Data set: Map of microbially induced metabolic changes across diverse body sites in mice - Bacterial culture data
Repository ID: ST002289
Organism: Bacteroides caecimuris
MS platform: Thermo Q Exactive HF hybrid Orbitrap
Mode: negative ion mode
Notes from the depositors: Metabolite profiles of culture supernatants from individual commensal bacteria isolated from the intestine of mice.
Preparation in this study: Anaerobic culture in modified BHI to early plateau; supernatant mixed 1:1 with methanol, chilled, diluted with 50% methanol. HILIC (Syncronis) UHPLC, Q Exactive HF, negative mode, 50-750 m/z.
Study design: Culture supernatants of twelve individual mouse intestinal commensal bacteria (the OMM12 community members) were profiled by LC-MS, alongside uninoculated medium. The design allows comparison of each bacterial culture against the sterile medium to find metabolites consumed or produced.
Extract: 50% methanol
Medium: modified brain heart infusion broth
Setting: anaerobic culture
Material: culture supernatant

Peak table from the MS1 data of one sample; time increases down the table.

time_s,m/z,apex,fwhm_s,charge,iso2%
236,343.081,1.7e4,5,-,-
236,239.827,1.7e4,9,-,-
236,285.839,1.7e4,3,-,-
236,214.934,1.6e4,12,-,-
236,201.926,1.6e4,8,-,-
236,200.880,1.5e4,5,-,-
236,274.857,1.4e4,4,-,-
236,268.821,1.4e4,3,-,-
236,313.868,1.4e4,6,-,-
236,259.900,1.3e4,5,-,-
236,182.873,7.2e4,3,-,-
236,155.906,5.2e4,16,-,-
236,344.065,3.5e4,6,-,-
236,272.997,3.4e4,4,-,-
236,214.015,2.4e4,9,-,-
236,359.945,2.3e4,7,-,-
236,304.934,2.1e4,3,-,-
236,251.015,1.8e4,3,-,-
236,339.903,1.4e4,7,-,-
237,196.097,1.3e4,10,-,-
238,260.020,1.2e5,6,1,-
238,158.045,1.0e5,7,1,-
238,304.046,7.2e4,7,1,-
238,372.095,6.3e4,7,1,-
238,407.055,5.5e4,5,-,-
238,249.991,4.0e4,7,-,-
238,276.053,3.6e4,5,-,-
238,299.030,3.6e4,9,-,-
238,286.955,2.6e4,6,-,-
238,477.138,2.0e4,5,-,-
238,193.030,1.9e4,5,-,-
238,335.983,1.8e4,7,-,-
238,181.881,1.6e4,8,-,-
238,332.960,1.6e4,6,-,-
238,316.897,7.9e4,10,1,65
238,187.072,5.8e4,10,-,-
238,184.072,4.2e4,7,-,-
238,216.087,3.8e4,7,-,-
238,277.049,3.6e4,8,-,-
238,193.032,3.4e4,5,-,-
